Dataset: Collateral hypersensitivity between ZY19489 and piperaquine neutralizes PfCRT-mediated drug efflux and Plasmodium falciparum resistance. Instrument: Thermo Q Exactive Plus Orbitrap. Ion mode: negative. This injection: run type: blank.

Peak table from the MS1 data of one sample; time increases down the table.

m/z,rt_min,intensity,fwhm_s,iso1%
325.177,18.59,5.7e4,9,-
412.175,18.59,5.5e4,7,-
304.177,18.60,2.9e5,7,15
451.319,18.60,1.6e5,5,28
314.161,18.60,1.5e5,9,-
385.182,18.60,1.4e5,8,-
251.166,18.60,8.7e4,5,-
277.133,18.60,7.9e4,4,-
273.135,18.60,5.6e4,15,-
301.177,18.61,4.9e5,5,16
536.371,18.61,1.3e5,7,30
452.314,18.61,1.2e5,5,-
436.319,18.61,9.5e4,5,-
495.418,18.61,8.9e4,6,-
257.140,18.61,8.8e4,8,-
313.178,18.61,8.6e4,5,-
297.959,18.61,7.0e4,4,-
336.255,18.61,6.8e4,6,-
314.270,18.61,6.7e4,8,-
411.323,18.61,6.3e4,37,-
293.188,18.62,1.6e5,7,-
386.178,18.62,1.4e5,7,-
535.318,18.62,1.2e5,6,29
400.307,18.62,7.2e4,7,-
511.317,18.62,7.1e4,5,-
490.366,18.62,5.3e4,4,-
421.308,18.63,3.8e5,5,26
251.177,18.63,2.4e5,7,-
344.167,18.63,2.3e5,8,-
520.376,18.63,1.2e5,5,31
345.195,18.63,1.1e5,6,-
534.321,18.63,9.3e4,6,-
295.155,18.63,5.5e4,11,-
354.266,18.64,3.5e5,11,21
343.171,18.64,1.8e5,8,-
281.140,18.64,1.6e5,5,-
465.334,18.64,5.5e4,12,-
388.174,18.65,8.6e4,8,-
337.250,18.65,7.3e4,14,-
315.178,18.65,5.7e4,5,-
